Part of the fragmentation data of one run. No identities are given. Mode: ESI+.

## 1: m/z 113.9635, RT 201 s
100.9539 112
113.9627 999

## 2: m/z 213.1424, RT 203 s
111.0377 30
113.9648 44
118.9434 36
125.9828 49
127.0320 100
131.9299 82
149.9371 46
150.0563 7
161.9984 49
167.9485 41
168.0582 36
170.9528 34
172.9604 43
188.9753 46
195.1290 39
197.1179 60
213.1420 999

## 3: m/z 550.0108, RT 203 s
113.9639 149
115.9593 467
133.9683 194
166.0324 151
184.9507 155
200.9685 179
229.9221 149
248.9195 149
249.8996 159
274.1184 140
319.9394 155
341.0657 142
349.0016 138
526.9844 999
527.4938 497
538.4991 336
539.0126 205
545.9582 172

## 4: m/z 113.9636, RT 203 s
113.8489 57
113.9623 999
113.9981 31
114.0906 938

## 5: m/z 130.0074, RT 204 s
110.0164 302
112.9538 228
119.9739 220
130.0079 999

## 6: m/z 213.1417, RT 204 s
111.0358 166
125.9837 329
143.9982 270
145.0467 92
149.9397 161
167.1099 166
172.9593 230
185.0198 220
187.9739 101
189.0268 121
198.1111 235
213.1412 999

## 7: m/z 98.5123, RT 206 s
87.0050 999
88.0213 228
96.0068 291

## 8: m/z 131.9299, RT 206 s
84.9609 606
90.9025 999
90.9494 706
112.0185 984
115.0375 721
131.9269 999

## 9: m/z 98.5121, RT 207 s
77.9985 247
87.0024 380
89.5055 116
98.5118 999

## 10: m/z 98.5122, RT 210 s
89.5084 134
89.7349 32
98.5126 999

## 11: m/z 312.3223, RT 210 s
85.1028 999
134.9271 127
141.1644 337
170.2015 246
174.8988 204
197.2221 232
205.9267 378
246.9976 281
247.2027 193
255.1049 157
258.9011 171
266.9167 168
269.2804 235
270.8871 199
283.8859 146
295.0221 240
295.1022 229
310.2050 188

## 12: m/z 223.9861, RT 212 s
95.9706 130
97.9691 380
139.1013 49
139.1464 201
141.9561 999
141.9826 172
158.8555 64
160.0001 120
176.9853 167
182.9588 385
182.9857 326
189.1631 88
200.9749 398
207.0426 37
212.9452 172

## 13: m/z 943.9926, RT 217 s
217.1604 146
226.1066 124
338.0763 81
476.6719 81
484.6531 95
493.9006 104
554.8915 86
567.7543 75
570.7736 74
633.6558 57
697.0272 90
752.2117 75
758.6899 81
773.8402 57
833.7108 70
842.0226 100
882.8146 77
943.9901 999

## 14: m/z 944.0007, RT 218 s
430.4049 76
435.7687 49
512.1085 82
532.1169 71
542.3638 73
562.5430 32
599.8557 37
775.6044 66
852.6912 30
926.4625 67
943.9894 999

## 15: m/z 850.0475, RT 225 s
126.0564 157
140.9634 139
229.1234 164
348.9729 136
467.8956 159
523.9678 92
563.9784 117
564.9550 139
564.9939 95
583.9786 139
611.9014 97
613.3485 95
640.0060 107
657.0843 89
675.9864 179
807.9954 999
808.0754 115
850.0551 699

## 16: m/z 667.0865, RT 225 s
173.0624 60
227.9207 81
248.9759 71
287.9676 54
288.9323 60
289.9525 99
293.9118 69
313.9364 51
336.9941 64
338.9641 69
393.9757 64
413.9715 62
477.9871 137
509.9641 93
622.0291 999
623.0418 110
623.0902 88
647.9443 75

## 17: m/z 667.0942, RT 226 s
245.9370 78
294.0187 65
321.9781 63
350.9406 64
391.9725 90
393.9609 100
395.8589 58
413.9837 85
429.0900 101
455.9877 66
527.1085 60
540.0040 75
619.0297 64
621.9490 61
622.0254 999
623.0236 71
623.3190 72
627.7661 74

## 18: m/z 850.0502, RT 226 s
106.0250 129
222.9433 158
227.1412 124
236.9554 150
245.9386 150
248.9195 112
302.7540 125
317.9337 129
318.7997 100
431.3977 101
451.9591 107
523.9421 167
566.9246 143
675.9776 311
785.1235 113
808.0081 999
808.9963 268
850.0423 449

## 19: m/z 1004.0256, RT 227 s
414.9766 64
485.8581 95
533.9131 80
576.6972 67
748.2444 117
748.5402 78
753.2252 88
774.4723 74
826.8328 74
857.5856 38
871.8566 59
912.9998 55
943.9081 60
943.9927 999
944.9748 110
945.0140 131
946.0010 58
958.0010 66

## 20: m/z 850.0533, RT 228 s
280.1111 97
359.9485 171
368.9844 175
388.9884 122
431.9550 99
451.9726 99
530.7610 115
543.6256 115
564.0178 147
581.7887 108
590.9283 127
603.9591 104
614.2473 134
661.5244 113
675.9752 101
676.0198 143
808.0016 999
850.0596 293

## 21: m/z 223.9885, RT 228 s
97.9668 278
141.9374 142
141.9605 999
153.9797 176
159.9669 968
160.9670 213
168.9080 97
177.9562 199
182.9840 264
183.9587 355
200.9886 167
201.9669 324

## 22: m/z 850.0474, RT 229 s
227.9208 77
228.0809 166
270.0568 97
327.8969 107
401.2273 106
419.9855 94
431.9384 79
456.9508 79
523.9356 94
675.9953 103
690.6276 93
696.0088 93
700.7224 107
760.8174 79
771.0958 106
789.6035 82
808.0027 999
809.0073 393

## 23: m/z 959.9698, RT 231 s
166.0480 137
234.0126 178
267.0103 144
287.8394 207
635.0009 123
696.5560 152
721.6904 96
793.1768 140
833.7090 123
852.2497 125
855.8160 152
883.4446 142
893.0864 111
915.8716 121
922.7640 78
936.9113 125
958.0034 330
959.9648 999

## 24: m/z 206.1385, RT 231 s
76.0766 110
165.9294 123
170.1202 74
171.1321 104
182.9533 157
188.1325 99
189.1091 81
189.9626 124
206.1360 999

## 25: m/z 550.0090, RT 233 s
115.9606 214
229.9188 74
247.9304 87
269.9246 74
398.9179 96
433.9405 86
471.4845 78
491.8430 71
499.3859 76
505.9862 91
509.5019 84
510.9095 61
525.9935 90
526.9965 999
527.4916 311
529.9923 65
538.5003 398
539.0101 135

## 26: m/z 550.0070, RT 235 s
131.9717 96
190.9681 87
210.9178 77
230.9210 87
291.8661 112
319.9459 88
331.8268 93
333.7187 86
431.8781 100
485.8532 76
506.4903 79
509.0180 86
526.9941 999
527.4845 202
538.5055 363
538.9989 168
539.5420 84
540.0215 89

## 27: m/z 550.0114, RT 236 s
113.9602 135
115.9616 308
133.9695 222
158.9634 115
166.0294 110
460.0794 114
461.9852 102
507.9850 102
508.9902 222
509.5254 108
526.4957 130
526.9956 999
527.4985 235
527.9956 106
538.5042 354
539.0025 163
539.5084 222
545.9538 133

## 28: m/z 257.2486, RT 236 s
147.1149 239
179.9895 210
182.1625 235
186.1391 261
191.9765 40
195.1028 253
195.1811 87
204.9784 69
214.1441 217
234.1024 210
239.0946 261
257.2457 999

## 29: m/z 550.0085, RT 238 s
107.9659 122
115.9587 390
153.9848 143
156.9863 109
236.9589 111
247.9309 105
366.9854 181
391.2846 120
444.0444 113
470.9503 149
509.3252 135
517.9753 192
526.5156 163
526.9885 999
527.4864 471
538.5038 171
539.0071 116
546.9706 118

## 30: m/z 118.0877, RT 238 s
90.8997 30
102.0568 90
108.0218 135
118.0875 999

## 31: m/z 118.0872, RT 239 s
108.0164 232
118.0857 999

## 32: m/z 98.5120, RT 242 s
83.0004 280
90.5065 187
98.5122 999

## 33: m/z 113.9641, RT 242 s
85.9493 77
113.9636 999

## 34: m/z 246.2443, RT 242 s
120.9871 260
169.0355 68
187.1074 133
188.0004 189
194.0117 316
206.7825 52
210.9259 137
246.2410 999

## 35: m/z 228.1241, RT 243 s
163.9367 917
164.9012 500
165.0308 673
186.9595 978
193.1586 999
203.0589 642
205.0320 622
208.9299 734

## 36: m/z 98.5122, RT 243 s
77.9987 443
87.0034 999

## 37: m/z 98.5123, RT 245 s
77.9977 725
79.0187 644
87.0029 999
87.0675 338

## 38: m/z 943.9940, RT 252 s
224.8768 81
409.8035 81
458.8792 161
634.8271 56
678.0286 75
690.8320 111
693.7438 52
746.7216 65
756.5573 90
769.8994 38
806.7280 114
817.7708 81
880.8146 51
881.9033 46
900.7609 49
904.9584 39
921.9913 56
943.9979 999

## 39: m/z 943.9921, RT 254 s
116.9682 46
199.0764 130
253.1778 91
353.9041 146
491.7323 153
605.0010 172
620.6450 116
667.7400 72
671.8069 100
778.2684 209
801.9725 91
820.8724 126
838.7990 44
851.9561 160
852.8926 61
907.0270 91
943.9963 999

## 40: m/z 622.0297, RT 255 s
159.9615 26
227.9246 35
228.9086 70
229.9338 34
267.9372 26
269.9333 49
271.9384 28
289.9451 27
292.9302 29
310.9287 26
334.3476 29
394.9714 38
413.9849 64
455.9906 51
540.0139 129
558.0292 56
561.9353 39
622.0309 999

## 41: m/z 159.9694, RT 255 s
97.9655 211
113.9606 179
114.0979 267
114.8667 76
114.9698 334
115.9706 164
141.9664 390
157.9973 199
159.9700 999

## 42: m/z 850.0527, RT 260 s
226.1069 80
229.9182 81
245.9342 107
319.9425 92
390.1990 83
395.6961 91
431.9645 85
481.1005 80
516.6942 74
655.9693 79
675.9692 73
676.9849 98
807.9392 73
808.0013 999
809.9924 114
812.7387 74
816.2387 69
847.9456 69

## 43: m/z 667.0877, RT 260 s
239.9069 86
248.9131 111
265.9424 116
269.9554 101
289.9417 96
312.0050 99
329.1637 92
425.0939 83
433.9454 108
475.9978 90
477.9801 87
525.1927 149
549.7883 92
558.2013 99
559.0725 108
622.0291 999
623.0344 294
628.1354 96

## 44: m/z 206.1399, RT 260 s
188.9050 157
206.1374 999

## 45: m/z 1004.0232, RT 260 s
228.1645 134
229.1266 199
320.7382 114
324.9017 138
417.9419 121
462.0654 138
537.7209 132
683.0413 136
772.2620 134
779.2237 144
828.7668 218
835.2529 144
841.5283 179
943.9952 999
944.1006 160
944.9911 170
946.0022 175
947.9748 121

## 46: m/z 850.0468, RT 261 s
180.1325 110
237.9850 168
269.8171 108
307.0466 161
319.9270 115
386.9900 128
451.7241 136
459.0491 121
541.9012 111
620.3408 121
676.0128 129
725.6674 98
741.7593 96
778.0278 115
789.9965 106
807.9985 999
809.0139 110
850.0471 461

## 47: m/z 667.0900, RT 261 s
263.1610 108
268.9878 112
298.7616 111
343.9366 100
345.1984 99
351.9600 135
413.9689 108
443.7607 103
476.0023 123
497.9836 108
499.1703 145
516.9442 106
517.1046 99
567.7430 127
619.8491 102
622.0280 999
623.0221 186
624.0444 108

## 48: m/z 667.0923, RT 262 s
244.0819 112
248.9092 88
280.3350 83
283.1024 94
290.9408 74
331.2289 94
373.9530 97
449.7462 83
475.9865 124
477.8590 84
536.3555 93
583.4224 99
586.8540 124
591.7361 123
593.7703 107
622.0251 999
623.0311 391
664.8199 79

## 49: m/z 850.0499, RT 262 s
281.1197 118
288.0002 130
364.8672 172
431.9431 156
432.0277 145
551.9742 156
636.9689 162
655.9653 194
668.8364 183
676.0059 158
676.9800 145
742.7402 141
749.9447 124
787.9943 135
792.8223 160
807.9937 999
809.0103 187
850.0515 372

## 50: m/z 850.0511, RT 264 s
227.9222 285
250.9097 136
431.9591 166
432.9862 187
436.0604 153
506.8990 134
523.9813 136
533.3363 160
583.8831 111
673.7242 111
675.9778 195
683.0024 126
693.9474 128
708.4734 222
802.9809 145
808.0007 999
808.9998 174
850.0557 535

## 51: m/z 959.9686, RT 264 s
87.0843 242
226.1150 300
360.8552 189
530.8915 186
558.6367 162
630.9578 174
647.4808 330
648.9117 195
677.9601 186
687.7654 283
729.5621 192
760.8214 183
891.4165 203
915.6287 183
921.9739 206
951.5489 183
958.0009 283
959.9615 999

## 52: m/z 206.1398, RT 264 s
102.0538 59
165.9636 29
189.1326 153
203.0512 73
206.1361 999

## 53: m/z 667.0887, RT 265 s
209.1114 100
247.9464 90
260.0618 87
285.9525 105
286.9254 81
324.8849 79
403.4299 143
418.9377 77
465.6570 100
523.3008 84
540.0063 97
576.4636 171
609.7474 105
622.0237 999
623.0345 116
624.0422 167
626.4954 91
649.4251 91

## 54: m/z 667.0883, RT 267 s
115.9649 147
133.0902 90
223.0143 106
245.9330 236
274.9314 84
349.8695 122
351.0790 94
415.9743 117
431.3747 93
456.0048 155
477.8795 110
479.0099 99
541.0564 87
542.6614 100
621.9351 92
622.0281 999
623.0403 167
642.0222 107

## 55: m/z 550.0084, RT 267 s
115.9573 454
133.9727 118
156.9854 130
230.0023 156
238.9609 103
247.9899 128
253.9170 102
313.8035 112
328.8738 117
370.9696 97
378.8901 135
379.4695 107
508.4428 108
526.9963 999
527.4965 322
529.5031 137
538.4980 186
539.5021 207

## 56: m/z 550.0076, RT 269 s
115.9574 457
136.0387 113
227.9683 124
228.9111 104
293.7231 131
320.9120 177
411.9414 106
454.9532 166
482.7457 121
491.7709 101
508.9943 202
525.9888 131
526.4951 115
526.9913 999
527.4889 391
527.9932 551
538.5187 245
543.9705 147

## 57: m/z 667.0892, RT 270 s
212.0863 137
228.9078 156
288.9510 107
367.9109 102
371.4064 114
374.0250 120
377.7545 113
393.9648 135
441.7796 144
445.0390 114
477.9845 164
491.6644 138
505.8684 114
606.9393 120
611.9594 113
622.0249 999
623.0490 231
644.0352 132

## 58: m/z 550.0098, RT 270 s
113.9663 99
115.9579 248
327.0223 64
339.9406 84
375.9922 67
421.2592 65
479.9453 62
482.4932 64
508.9983 74
509.1330 62
518.5070 84
525.9824 62
526.9971 999
527.4970 348
527.9888 140
538.5006 468
539.0023 179
539.4937 143

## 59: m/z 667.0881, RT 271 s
168.0029 73
206.9677 116
227.9188 84
251.9554 80
268.9839 91
270.9752 74
292.0017 108
308.8915 80
349.9498 92
393.9791 78
477.9807 90
527.0876 92
544.5500 95
560.9520 83
582.6582 104
622.0314 999
623.0361 148
629.1778 76

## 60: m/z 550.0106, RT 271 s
115.9594 274
172.9563 91
188.9611 82
246.9998 97
269.0317 98
299.2543 141
324.9286 78
394.3148 79
474.7897 141
490.8044 85
525.9840 109
526.9933 999
527.4976 302
531.0135 100
537.9913 85
538.5008 354
538.9950 107
539.0300 79

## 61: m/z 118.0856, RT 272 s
87.9914 210
118.0873 999

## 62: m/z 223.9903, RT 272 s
109.1003 209
113.9618 138
124.0157 63
137.9644 119
141.9587 999
159.9684 875
172.9747 179
176.9840 225
182.9683 313
184.9648 116
197.8638 162
199.9906 296
200.9670 257
201.9370 107
223.9866 196

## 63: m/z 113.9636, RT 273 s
112.9594 44
113.0600 50
113.9643 999
113.9922 89
114.0937 195
114.1222 38

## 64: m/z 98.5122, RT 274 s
77.9980 465
82.9956 614
87.0029 999
89.9624 281
96.0086 620

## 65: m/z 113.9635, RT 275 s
80.6669 17
113.9633 999

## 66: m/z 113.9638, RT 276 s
113.0575 123
113.9649 970
114.0905 999

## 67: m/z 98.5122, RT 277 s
82.9978 148
87.0045 999
90.9506 222

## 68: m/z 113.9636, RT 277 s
90.9458 80
96.0781 58
100.9411 49
113.9636 999

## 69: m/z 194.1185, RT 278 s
114.9582 202
132.9726 169
150.9400 143
151.9303 131
164.9836 301
172.9807 210
194.1194 999

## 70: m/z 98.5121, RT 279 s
87.0029 83
87.5065 82
89.5073 91
98.5118 999

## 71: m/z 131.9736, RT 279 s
86.0963 558
90.9040 999
113.9465 398
113.9620 356

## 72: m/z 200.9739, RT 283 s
101.9515 272
140.9566 333
141.1246 320
141.9236 221
155.9765 231
158.9575 296
159.9517 221
159.9653 330
176.9628 320
177.9700 306
178.9942 279
181.9796 92
182.9587 313
190.9059 214
200.9719 999

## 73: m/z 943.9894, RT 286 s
251.0925 145
291.8011 172
307.0290 123
341.7740 80
382.7169 106
442.7521 108
460.0754 104
495.6998 99
509.0782 194
639.6606 113
651.9942 126
676.8829 82
710.5451 91
845.8582 145
862.8512 134
878.7411 82
880.7156 91
944.0020 999

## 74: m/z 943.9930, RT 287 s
275.9243 138
295.0320 111
487.1063 111
574.0632 109
657.1021 126
719.0903 75
724.6132 103
810.1958 153
816.6689 176
821.9114 101
833.2026 138
844.0446 67
865.2080 216
900.9578 142
909.1345 80
921.9724 84
924.0744 105
943.9868 999

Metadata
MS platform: maXis
Run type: blank
Method: C18 reverse phase, ESI positive, maXis
Project: Children Saliva
Keywords: Saliva Childhood Caries Health
